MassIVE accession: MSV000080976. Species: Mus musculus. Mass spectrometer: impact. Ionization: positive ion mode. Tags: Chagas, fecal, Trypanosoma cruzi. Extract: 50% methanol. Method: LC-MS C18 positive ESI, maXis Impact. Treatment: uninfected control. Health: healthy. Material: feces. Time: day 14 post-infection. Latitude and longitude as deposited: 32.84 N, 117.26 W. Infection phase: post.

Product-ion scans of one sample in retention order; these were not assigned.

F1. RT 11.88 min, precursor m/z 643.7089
{"mass": [640.4153, 641.9297, 453.2909, 640.9168, 533.3493, 641.4185, 525.3449, 526.3444, 511.8392, 175.1358, 504.3302, 410.2545, 419.2624, 388.2450, 424.2767, 489.3244, 460.2964, 424.7784], "I": [100, 81, 67, 66, 58, 54, 53, 53, 50, 50, 47, 46, 45, 44, 44, 44, 42, 42]}

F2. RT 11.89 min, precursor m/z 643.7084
{"mass": [640.9160, 446.2848, 402.2661, 489.3239, 640.4080, 533.3502, 447.2934, 389.2531, 496.3285, 157.1265, 548.3581, 438.2882, 555.3662, 540.3611, 424.7731, 380.2463, 504.3308, 395.2529], "I": [100, 78, 70, 70, 69, 67, 65, 63, 60, 59, 59, 59, 58, 58, 57, 55, 54, 52]}

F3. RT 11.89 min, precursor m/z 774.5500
{"mass": [725.8339, 725.4970, 726.1630, 175.1367, 438.2910, 453.2952, 496.3266, 447.2946, 117.0955, 409.2677, 477.3032, 482.3156, 679.4630, 737.5051, 453.7956, 726.4996, 389.2509, 467.3116], "I": [100, 88, 52, 37, 37, 35, 31, 31, 30, 28, 28, 28, 27, 26, 26, 24, 23, 22]}

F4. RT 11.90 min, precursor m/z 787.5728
{"mass": [438.2857, 504.3287, 475.3081, 175.1357, 417.2651, 725.4942, 409.2682, 117.0953, 505.3297, 115.0798, 446.2934, 496.3273, 467.3119, 157.1270, 99.0857, 447.2880, 424.2747, 679.4604], "I": [100, 88, 86, 83, 79, 76, 74, 69, 69, 67, 66, 65, 64, 64, 63, 61, 61, 59]}

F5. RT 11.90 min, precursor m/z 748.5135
{"mass": [725.8314, 725.4977, 726.1670, 726.5037, 726.8323, 745.1699, 744.8394, 745.5148, 745.8392, 727.1684, 725.7336], "I": [100, 91, 76, 31, 16, 11, 10, 9, 7, 4, 3]}

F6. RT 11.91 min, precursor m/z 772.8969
{"mass": [725.8326, 725.4986, 726.1681, 117.0961, 511.3329, 175.1373, 453.2928, 482.3182, 496.3352, 438.2883, 186.1275, 726.5035, 767.5148, 447.2922, 424.2754, 395.2559, 467.3066, 569.3796], "I": [100, 86, 77, 54, 52, 48, 43, 42, 40, 36, 36, 34, 33, 32, 30, 29, 28, 27]}

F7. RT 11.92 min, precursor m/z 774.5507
{"mass": [725.8296, 725.4955, 726.1656, 540.3574, 175.1368, 467.3073, 453.2979, 438.2917, 117.0954, 424.2761, 511.3347, 496.3335, 726.5057, 409.2662, 767.5128, 482.3122, 621.4160, 99.0851], "I": [100, 65, 58, 43, 37, 36, 36, 33, 33, 32, 32, 31, 29, 28, 28, 27, 26, 26]}

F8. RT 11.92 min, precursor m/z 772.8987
{"mass": [725.8326, 725.4973, 726.1675, 117.0955, 467.3088, 424.2747, 453.2944, 482.3118, 505.3349, 726.4977, 175.1365, 511.3347, 438.2906, 767.5062, 737.5048, 496.3342, 540.3579, 99.0860], "I": [100, 78, 60, 44, 41, 35, 34, 34, 33, 32, 32, 32, 31, 31, 31, 30, 27, 27]}

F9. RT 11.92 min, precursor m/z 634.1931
{"mass": [226.9551, 631.3992, 117.0965, 496.3285, 453.2955, 158.9701, 621.4156, 475.8003, 504.3235, 540.3546, 371.2423, 431.2747, 632.4109, 490.3146, 395.2547, 400.2642, 446.2848, 569.3774], "I": [100, 40, 39, 39, 34, 32, 30, 30, 28, 28, 28, 28, 26, 26, 24, 23, 23, 23]}

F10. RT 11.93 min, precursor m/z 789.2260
{"mass": [475.3098, 725.5002, 157.1250, 389.2541, 725.8300, 117.0956, 417.2687, 679.4625, 562.3708, 447.2950, 438.2857, 431.2808, 740.4984, 175.1381, 233.1778, 505.3321, 496.3351, 563.3792], "I": [100, 92, 84, 77, 76, 75, 74, 71, 70, 66, 64, 56, 54, 54, 54, 53, 53, 52]}

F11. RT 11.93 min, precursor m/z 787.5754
{"mass": [117.0957, 475.3070, 388.2455, 175.1359, 504.3255, 467.3133, 637.4208, 737.4976, 679.4580, 621.4151, 753.5027, 740.5045, 496.3307, 725.8438, 409.2626, 562.3692, 389.2547, 99.0852], "I": [100, 90, 88, 86, 76, 70, 68, 67, 66, 65, 64, 62, 62, 59, 59, 59, 58, 58]}

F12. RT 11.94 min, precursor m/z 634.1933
{"mass": [226.9541, 158.9672, 631.4091, 468.3005, 409.7716, 518.3479, 554.3740, 417.2626, 389.2535, 525.3474, 612.4041, 409.2666, 490.3149, 632.4095, 569.3754, 117.0940, 431.2808, 555.3743], "I": [100, 75, 67, 60, 55, 54, 53, 53, 49, 49, 49, 48, 47, 47, 46, 45, 44, 44]}

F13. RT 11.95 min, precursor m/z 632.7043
{"mass": [226.9520, 158.9686, 117.0967, 475.3039, 431.2852, 525.3502, 467.8092, 630.9246, 562.3764, 461.2938, 504.3304, 482.3206, 533.3434, 496.3264, 453.2953, 446.7863, 402.2578, 447.2895], "I": [100, 95, 88, 75, 56, 54, 54, 53, 52, 52, 52, 52, 52, 51, 50, 50, 49, 49]}

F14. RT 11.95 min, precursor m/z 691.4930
{"mass": [688.9517, 689.4484, 689.2096, 175.1370, 108.0913, 117.0951, 395.2562, 439.2814, 525.3492, 409.2741, 555.3567, 688.7194, 591.8904, 419.2635, 467.3300, 388.2456, 497.3228, 397.2545], "I": [100, 98, 78, 71, 59, 57, 48, 43, 41, 39, 39, 38, 36, 35, 35, 35, 34, 34]}

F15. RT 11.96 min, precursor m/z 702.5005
{"mass": [175.1356, 117.0963, 226.9541, 453.2953, 489.3184, 467.3113, 447.2947, 554.3751, 482.3166, 525.8511, 584.3839, 679.4573, 621.4095, 87.0496, 497.3215, 439.2869, 468.3081, 157.1254], "I": [100, 85, 85, 80, 77, 73, 68, 66, 63, 59, 59, 59, 56, 56, 55, 54, 54, 53]}

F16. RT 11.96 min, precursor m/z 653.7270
{"mass": [554.3723, 438.2917, 621.4054, 409.2653, 563.3714, 525.3533, 467.3182, 447.2900, 496.3332, 389.2501, 117.0941, 639.3925, 467.8138, 460.3014, 99.0851, 418.2508, 505.3304, 633.9273], "I": [100, 91, 79, 78, 74, 70, 70, 65, 62, 55, 53, 53, 52, 50, 49, 48, 47, 46]}

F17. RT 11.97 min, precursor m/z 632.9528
{"mass": [226.9552, 631.4031, 409.2694, 489.3225, 158.9674, 453.2928, 431.2824, 175.1359, 117.0959, 547.3633, 548.3569, 526.3445, 607.4029, 519.3304, 447.2919, 461.2962, 490.3115, 525.3542], "I": [100, 87, 81, 78, 75, 74, 69, 67, 67, 67, 67, 66, 65, 65, 63, 61, 56, 55]}

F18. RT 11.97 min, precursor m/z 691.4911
{"mass": [175.1384, 689.4516, 689.2052, 117.0959, 554.3734, 688.9540, 526.3443, 409.2627, 641.4330, 467.3061, 621.4095, 352.2131, 541.3497, 359.2258, 388.2458, 482.8130, 519.3336, 449.2721], "I": [100, 86, 78, 66, 65, 65, 60, 59, 58, 58, 57, 56, 52, 50, 49, 48, 47, 47]}

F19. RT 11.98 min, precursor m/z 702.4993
{"mass": [175.1372, 226.9556, 698.9499, 656.9400, 417.2635, 490.3154, 446.2838, 117.0951, 467.3079, 525.3571, 133.0896, 233.1792, 554.8818, 641.4302, 447.2950, 395.2508, 380.2498, 699.4540], "I": [100, 88, 71, 62, 54, 50, 49, 49, 49, 48, 48, 47, 46, 46, 45, 45, 44, 44]}

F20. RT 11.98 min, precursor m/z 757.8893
{"mass": [460.3062, 438.2890, 737.5036, 117.0953, 431.2820, 175.1381, 467.3063, 402.2592, 755.1911, 679.4601, 447.2961, 389.2526, 549.3597, 755.5134, 496.3331, 99.0850, 740.1782, 525.3544], "I": [100, 89, 80, 80, 70, 67, 66, 64, 61, 60, 57, 57, 55, 54, 53, 53, 52, 51]}

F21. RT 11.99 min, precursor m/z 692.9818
{"mass": [691.4545, 446.2811, 642.4312, 496.3260, 417.7650, 475.3097, 175.1352, 584.3880, 403.2539, 388.2490, 482.3172, 410.2676, 504.3311, 613.4100, 533.3437, 133.0906, 489.3215, 99.0858], "I": [100, 89, 89, 86, 86, 85, 84, 74, 70, 70, 70, 69, 69, 69, 67, 66, 66, 65]}

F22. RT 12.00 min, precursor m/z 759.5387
{"mass": [489.3208, 431.2822, 496.3302, 460.3016, 679.4572, 402.2616, 438.2926, 737.5026, 467.3087, 409.2666, 99.0868, 505.3351, 175.1358, 621.4189, 117.0951, 467.8132, 547.3653, 723.4868], "I": [100, 86, 84, 82, 82, 80, 74, 72, 71, 71, 70, 69, 66, 66, 65, 65, 62, 61]}

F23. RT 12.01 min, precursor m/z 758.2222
{"mass": [438.2881, 117.0956, 489.3250, 518.3409, 679.4569, 460.3029, 467.3136, 175.1353, 549.3584, 380.2459, 433.2746, 496.3326, 375.2380, 409.2672, 621.4151, 389.2511, 115.0793, 157.1265], "I": [100, 93, 81, 79, 77, 76, 72, 71, 71, 69, 68, 66, 66, 59, 59, 57, 55, 54]}

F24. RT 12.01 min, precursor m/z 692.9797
{"mass": [117.0948, 468.2954, 438.2885, 446.2866, 157.1263, 388.2433, 533.3511, 389.2462, 554.3653, 525.3505, 175.1356, 613.4040, 691.4692, 177.1182, 490.3131, 409.2720, 133.0912, 497.3244], "I": [100, 77, 77, 77, 65, 65, 63, 62, 60, 58, 57, 56, 56, 54, 54, 54, 54, 54]}

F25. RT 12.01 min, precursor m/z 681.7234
{"mass": [678.4518, 526.3436, 678.2043, 678.7035, 540.3618, 175.1367, 117.0965, 89.0645, 555.3664, 562.3665, 99.0844, 679.4652, 504.3265, 490.3138, 461.2907, 468.3012, 606.8974, 226.9521], "I": [100, 85, 82, 73, 66, 65, 64, 63, 58, 58, 57, 54, 50, 49, 48, 47, 46, 45]}

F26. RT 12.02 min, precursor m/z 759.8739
{"mass": [467.3104, 460.3039, 489.3211, 518.3456, 438.2896, 117.0946, 433.2757, 496.3318, 402.2626, 431.2831, 737.5001, 563.3768, 621.4168, 175.1358, 665.4409, 409.2711, 447.2914, 554.3712], "I": [100, 86, 85, 75, 72, 71, 71, 70, 69, 67, 65, 63, 60, 58, 58, 56, 56, 55]}

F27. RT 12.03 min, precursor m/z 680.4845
{"mass": [677.4677, 677.4085, 678.4504, 677.9525, 678.2090, 677.2175, 117.0959, 504.3272, 175.1359, 676.9575, 446.2852, 432.2721, 475.3043, 541.3506, 403.2474, 548.3578, 439.2772, 555.3651], "I": [100, 73, 69, 65, 62, 56, 45, 40, 35, 35, 34, 33, 32, 31, 30, 30, 30, 29]}

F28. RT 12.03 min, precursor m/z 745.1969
{"mass": [725.8331, 725.4961, 726.1701, 438.2912, 467.3083, 726.5001, 525.3522, 563.3744, 117.0956, 496.3307, 409.2685, 380.2480, 447.2959, 737.4991, 679.4598, 389.2518, 554.3718, 505.3317], "I": [100, 91, 58, 54, 40, 37, 36, 33, 32, 32, 31, 30, 29, 27, 26, 25, 25, 25]}

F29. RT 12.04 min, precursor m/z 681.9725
{"mass": [678.4607, 533.3512, 526.3394, 548.3523, 461.2930, 504.3288, 133.0910, 367.2234, 417.2684, 569.3754, 432.2701, 519.3359, 475.8041, 555.3564, 396.2412, 651.4229, 403.2475, 482.3154], "I": [100, 94, 92, 92, 90, 89, 85, 82, 79, 79, 78, 74, 69, 69, 67, 67, 67, 66]}

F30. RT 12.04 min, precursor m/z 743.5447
{"mass": [740.5029, 725.4959, 725.8330, 740.1743, 447.2906, 467.3084, 737.5005, 621.4178, 505.3349, 740.8442, 409.2674, 525.3503, 117.0944, 726.1711, 175.1359, 679.4598, 496.3333, 438.2876], "I": [100, 75, 69, 64, 49, 43, 42, 40, 40, 39, 38, 36, 36, 35, 34, 33, 33, 32]}

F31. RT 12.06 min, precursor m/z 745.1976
{"mass": [467.3131, 438.2890, 725.8333, 725.4974, 447.2939, 496.3306, 737.5013, 409.2683, 117.0959, 679.4631, 505.3345, 380.2502, 525.3535, 726.1649, 563.3790, 496.8335, 621.4188, 438.7924], "I": [100, 87, 84, 80, 79, 76, 75, 73, 66, 61, 58, 52, 52, 51, 51, 50, 46, 45]}

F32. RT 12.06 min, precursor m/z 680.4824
{"mass": [677.2129, 677.4603, 677.4139, 678.4525, 677.7094, 676.9622, 446.2878, 417.2709, 117.0958, 677.9573, 115.0801, 453.2981, 497.3213, 475.3013, 175.1374, 468.3048, 519.3319, 678.2007], "I": [100, 95, 71, 47, 44, 43, 43, 43, 39, 37, 33, 33, 32, 32, 32, 32, 31, 31]}

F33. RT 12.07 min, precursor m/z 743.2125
{"mass": [740.5074, 496.3307, 117.0962, 467.3126, 438.2904, 447.2951, 679.4609, 409.2683, 438.7926, 525.3527, 389.2550, 621.4232, 505.3341, 186.1284, 737.5037, 740.8445, 380.2496, 554.8777], "I": [100, 89, 84, 81, 79, 77, 75, 72, 68, 67, 64, 64, 63, 57, 57, 56, 54, 53]}

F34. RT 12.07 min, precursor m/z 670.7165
{"mass": [667.4484, 667.1943, 468.3061, 504.3289, 446.2854, 475.3115, 562.3729, 117.0960, 175.1384, 656.1926, 655.9395, 424.2723, 496.3271, 533.3501, 497.3253, 555.3627, 526.3455, 439.2816], "I": [100, 74, 59, 51, 45, 42, 37, 37, 36, 35, 34, 34, 34, 33, 33, 32, 32, 32]}

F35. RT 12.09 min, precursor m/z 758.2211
{"mass": [431.2822, 117.0958, 518.3478, 496.3332, 373.2432, 723.4900, 175.1355, 460.3038, 467.3101, 505.3370, 433.2781, 438.2908, 621.4178, 409.2702, 491.3207, 489.3230, 525.3538, 679.4569], "I": [100, 94, 85, 85, 77, 77, 77, 74, 73, 73, 72, 71, 70, 69, 68, 66, 64, 59]}

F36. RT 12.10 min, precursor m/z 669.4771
{"mass": [666.2083, 666.4577, 666.7109, 665.9534, 666.9560, 667.4521, 667.2044, 226.9562, 117.0956, 562.3737, 584.8897, 133.0900, 504.3329, 446.2870, 475.3076, 555.3672, 417.2690, 99.0853], "I": [100, 96, 57, 54, 29, 23, 18, 14, 13, 12, 12, 11, 11, 11, 10, 10, 9, 9]}

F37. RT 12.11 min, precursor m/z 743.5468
{"mass": [438.2916, 409.2711, 679.4622, 467.3098, 496.3354, 447.2954, 505.3375, 117.0954, 621.4193, 740.5035, 525.3551, 389.2531, 380.2484, 563.3785, 737.5043, 554.3729, 583.3965, 438.7939], "I": [100, 100, 99, 99, 92, 92, 82, 80, 76, 66, 66, 64, 63, 63, 61, 58, 52, 51]}

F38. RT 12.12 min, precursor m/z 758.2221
{"mass": [175.1366, 460.3035, 117.0971, 496.3312, 679.4625, 491.3218, 489.3243, 438.2919, 518.3452, 737.5017, 505.3370, 525.3529, 547.3637, 723.4855, 431.2836, 409.2699, 433.2787, 447.2973], "I": [100, 95, 89, 88, 72, 69, 69, 68, 67, 65, 64, 61, 61, 60, 59, 59, 59, 57]}

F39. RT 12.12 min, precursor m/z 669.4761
{"mass": [666.2096, 666.4568, 666.7111, 665.9584, 666.9609, 667.2026, 667.4567, 533.3483, 226.9570, 482.3144, 475.3131, 117.0953, 446.2915, 87.0501, 158.9681, 504.3293, 233.1799, 157.1261], "I": [100, 95, 53, 45, 39, 28, 22, 14, 14, 13, 12, 12, 12, 11, 11, 11, 10, 10]}

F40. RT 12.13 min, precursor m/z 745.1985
{"mass": [438.2905, 467.3103, 409.2685, 496.3328, 525.3539, 737.5015, 447.2963, 505.3376, 621.4212, 679.4617, 117.0964, 380.2493, 389.2547, 554.3735, 467.8125, 563.3784, 496.8341, 583.3956], "I": [100, 84, 83, 75, 66, 65, 62, 57, 56, 55, 55, 54, 53, 49, 45, 43, 41, 38]}

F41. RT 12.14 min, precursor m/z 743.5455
{"mass": [467.3093, 496.3329, 679.4642, 438.2903, 447.2939, 737.5045, 505.3383, 621.4205, 389.2540, 563.3793, 175.1367, 117.0957, 525.3525, 409.2696, 186.1286, 467.8134, 380.2490, 438.7929], "I": [100, 92, 90, 87, 85, 80, 76, 69, 64, 64, 60, 58, 58, 57, 51, 51, 50, 47]}

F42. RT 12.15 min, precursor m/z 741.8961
{"mass": [438.2910, 467.3127, 409.2706, 496.3317, 737.5023, 679.4631, 447.2942, 389.2549, 525.3532, 505.3375, 554.3726, 117.0959, 380.2489, 467.8144, 563.3771, 621.4202, 438.7928, 175.1372], "I": [100, 87, 80, 78, 78, 68, 64, 60, 58, 57, 54, 53, 52, 51, 51, 49, 47, 42]}

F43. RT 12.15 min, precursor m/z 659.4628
{"mass": [656.4400, 496.3322, 389.2515, 175.1377, 656.6918, 482.3193, 656.1876, 117.0959, 467.3127, 655.9371, 511.3417, 569.3799, 447.2924, 475.3083, 366.2352, 395.2530, 409.2694, 438.2918], "I": [100, 82, 63, 62, 61, 61, 60, 55, 51, 49, 48, 45, 45, 45, 45, 43, 43, 42]}

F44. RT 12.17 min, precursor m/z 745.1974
{"mass": [467.3112, 496.3322, 438.2913, 737.5042, 409.2704, 389.2533, 679.4608, 525.3538, 505.3370, 447.2943, 380.2497, 563.3772, 621.4196, 554.3725, 175.1370, 467.8148, 409.7726, 525.8565], "I": [100, 92, 84, 83, 68, 67, 67, 63, 60, 59, 56, 56, 52, 47, 47, 45, 42, 41]}

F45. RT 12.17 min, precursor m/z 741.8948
{"mass": [409.2717, 438.2915, 467.3116, 447.2960, 679.4605, 737.5021, 496.3329, 525.3526, 380.2478, 505.3371, 467.8135, 554.3738, 563.3793, 117.0957, 389.2522, 621.4196, 175.1370, 438.7940], "I": [100, 99, 95, 88, 82, 81, 81, 79, 72, 70, 64, 61, 60, 60, 59, 57, 46, 44]}

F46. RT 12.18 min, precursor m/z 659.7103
{"mass": [656.1975, 409.2710, 439.2823, 482.3155, 117.0958, 453.3033, 438.2884, 496.3336, 533.3523, 467.3083, 554.3786, 613.4120, 504.3335, 447.2992, 175.1368, 419.2674, 540.3630, 475.3092], "I": [100, 95, 93, 92, 85, 84, 79, 78, 78, 76, 64, 63, 63, 63, 62, 61, 61, 60]}

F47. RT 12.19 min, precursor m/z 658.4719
{"mass": [656.4460, 117.0956, 655.9470, 656.1880, 424.2777, 511.3372, 438.2917, 475.3081, 569.3798, 482.3164, 535.3512, 115.0812, 496.3282, 453.2983, 467.3148, 409.2766, 489.3268, 467.8137], "I": [100, 88, 77, 67, 64, 56, 53, 52, 51, 49, 48, 47, 47, 47, 47, 46, 45, 45]}

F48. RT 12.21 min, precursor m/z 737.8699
{"mass": [447.2943, 117.0957, 438.2908, 679.4642, 175.1377, 389.2560, 563.3798, 467.3134, 496.3341, 621.4193, 505.3358, 409.2718, 380.2506, 233.1778, 99.0866, 525.3558, 186.1283, 554.3742], "I": [100, 96, 85, 82, 80, 78, 77, 75, 67, 67, 63, 60, 57, 53, 48, 48, 45, 43]}

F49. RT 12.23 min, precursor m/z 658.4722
{"mass": [117.0963, 438.2890, 226.9565, 655.9372, 175.1385, 591.3900, 424.2750, 511.3364, 447.2939, 115.0796, 453.2949, 533.3536, 395.2545, 505.3385, 446.2881, 656.1918, 424.7802, 467.3107], "I": [100, 89, 87, 86, 83, 83, 80, 78, 76, 72, 71, 71, 71, 70, 69, 67, 67, 65]}

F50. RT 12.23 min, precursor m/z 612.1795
{"mass": [200.9561, 533.3494, 496.3313, 438.2897, 460.3079, 446.7955, 482.3218, 117.0968, 563.3766, 175.1401, 504.8311, 252.8759, 554.8803, 409.2788, 417.2639, 137.1135, 359.2297, 216.9271], "I": [100, 63, 61, 51, 51, 49, 45, 44, 42, 42, 42, 40, 39, 38, 35, 32, 32, 32]}

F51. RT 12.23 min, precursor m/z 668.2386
{"mass": [666.2114, 666.4597, 665.9604, 666.7117, 226.9563, 496.3340, 583.3942, 446.2870, 438.2910, 467.3102, 525.3531, 99.0857, 133.0893, 554.3750, 158.9686, 563.3768, 612.4173, 175.1381], "I": [100, 71, 69, 40, 23, 20, 16, 16, 15, 14, 14, 13, 12, 12, 12, 12, 11, 11]}

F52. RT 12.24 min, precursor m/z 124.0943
{"mass": [124.0917, 83.0664, 122.1015, 107.0645, 121.0931, 106.0703, 120.0838, 105.0514, 66.0421], "I": [100, 30, 26, 10, 10, 7, 5, 4, 4]}

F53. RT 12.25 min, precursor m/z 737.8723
{"mass": [447.2957, 467.3125, 505.3354, 117.0958, 679.4613, 496.3333, 438.2915, 563.3796, 409.2709, 621.4180, 389.2552, 525.3527, 175.1367, 233.1779, 554.3727, 380.2481, 186.1286, 157.1260], "I": [100, 85, 79, 77, 72, 71, 67, 66, 66, 62, 60, 60, 54, 51, 46, 45, 43, 39]}

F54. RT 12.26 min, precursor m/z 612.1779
{"mass": [200.9559, 504.3367, 446.2928, 336.9309, 438.2804, 417.2721, 409.2692, 447.2876, 525.3588, 158.9669, 64.9842, 405.2507, 431.2777, 579.3737, 395.2532, 402.2582, 518.3504, 388.2383], "I": [100, 28, 25, 22, 21, 21, 19, 19, 17, 17, 17, 16, 15, 15, 14, 14, 14, 13]}

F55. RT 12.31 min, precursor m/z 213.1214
{"mass": [173.0986, 146.0891, 132.0711, 145.0780], "I": [100, 27, 25, 25]}
